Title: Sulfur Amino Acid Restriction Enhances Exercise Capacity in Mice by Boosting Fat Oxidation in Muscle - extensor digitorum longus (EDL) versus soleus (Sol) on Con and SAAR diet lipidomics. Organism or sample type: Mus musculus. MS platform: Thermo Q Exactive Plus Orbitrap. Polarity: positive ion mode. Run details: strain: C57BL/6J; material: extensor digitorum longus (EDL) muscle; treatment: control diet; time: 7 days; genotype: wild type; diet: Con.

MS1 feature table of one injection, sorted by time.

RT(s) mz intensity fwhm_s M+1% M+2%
1175 847.546 9.2e5 8 62 23
1175 946.842 7.6e5 6 74 -
1175 829.729 7.0e5 10 59 44
1175 925.725 3.4e5 7 - -
1175 957.829 2.7e5 6 - -
1175 786.708 2.6e5 142 - -
1175 867.681 2.5e5 7 - -
1177 845.973 7.9e5 10 66 -
1177 538.591 5.4e5 10 40 -
1177 960.820 4.8e5 8 67 -
1178 990.847 6.3e5 11 70 -
1178 935.789 5.6e5 18 - -
1178 735.641 4.0e5 10 - -
1178 313.273 2.4e5 11 - -
1178 751.071 2.3e5 109 - -
1178 503.387 1.9e5 15 - -
1179 893.582 1.1e6 11 57 -
1179 493.408 3.3e5 98 - -
1179 577.509 3.2e5 8 - -
1179 847.531 2.9e5 7 - -
1179 739.748 2.7e5 40 - -
1179 801.764 2.4e5 24 - -
1181 937.795 1.5e6 11 77 -
1181 871.945 1.1e6 10 - -
1181 908.769 1.1e6 20 - -
1181 807.570 8.8e5 7 - -
1181 996.800 4.4e5 13 62 -
1181 760.584 4.1e5 7 - -
1181 689.715 2.7e5 25 - -
1181 478.301 2.0e5 36 - -
1182 914.817 1.8e6 13 72 -
1182 855.743 1.0e6 11 76 28
1182 973.859 7.5e5 7 - -
1182 672.591 4.1e5 8 64 -
1182 986.838 3.5e5 8 87 -
1182 746.704 2.0e5 47 - -
1184 873.597 1.2e6 10 38 -
1184 777.823 2.5e5 26 - -
1184 272.185 2.1e5 6 - -
1185 881.836 1.0e6 8 29 -
1185 879.731 4.4e5 13 - -
1185 831.775 1.9e5 26 - -
1185 578.389 1.9e5 18 - -
1185 545.434 1.9e5 26 - -
1186 599.502 1.8e6 11 41 -
1186 852.802 1.2e6 8 60 -
1186 970.841 9.0e5 13 65 -
1186 881.755 8.4e5 10 - -
1186 897.928 8.0e5 8 - -
1186 263.236 2.9e5 17 - -
1186 996.858 2.3e5 11 - -
1186 548.342 2.0e5 25 - -
1188 963.811 1.1e6 8 68 41
1188 523.471 9.9e5 11 28 -
1188 934.785 8.1e5 21 - -
1188 502.373 2.0e5 18 - -
1189 910.783 1.2e6 18 - -
1189 894.812 6.4e5 8 57 -
1189 827.707 6.2e5 7 51 -
1189 900.652 5.3e5 11 - -
1189 823.506 4.9e5 7 48 -
1189 776.857 4.5e5 13 44 -
1189 864.782 4.2e5 7 - -
1189 964.909 3.2e5 8 - -
1189 709.025 2.3e5 20 - -
1189 549.596 2.2e5 7 - -
1190 972.800 1.7e6 13 72 -
1190 864.801 7.6e5 10 - -
1190 805.724 2.6e5 10 - -
1190 936.821 2.4e5 6 - -
1192 847.975 6.7e5 7 - -
1192 533.414 2.1e5 57 - -
1192 717.746 1.9e5 20 - -
1193 962.837 5.1e5 10 52 -
1193 890.798 5.0e5 8 - -
1193 832.745 4.7e5 6 - -
1193 976.852 2.6e5 11 - -
1193 663.638 2.3e5 14 - -
1193 579.525 1.9e5 11 - -
1195 853.723 1.6e6 8 60 -
1195 920.827 1.6e6 10 62 -
1195 758.568 1.4e6 6 - -
1195 782.568 1.4e6 8 - -
1195 760.584 1.1e6 6 43 -
1195 665.459 1.1e6 6 - -
1195 992.862 9.7e5 10 73 -
1195 849.562 9.4e5 11 56 -
1195 778.589 7.8e5 31 58 -
1195 948.852 6.3e5 13 60 -
1195 792.553 6.3e5 7 - -
1195 927.740 4.5e5 7 45 -
1195 762.557 3.8e5 11 - -
1195 738.549 3.7e5 13 - -
1195 805.855 2.0e5 7 - -
1196 551.503 1.6e6 15 31 -
1196 681.482 5.3e5 7 - -
1196 438.378 2.2e5 18 - -
1196 697.644 1.9e5 21 - -
1197 847.989 6.1e5 7 62 -
1197 535.581 3.6e5 7 - -
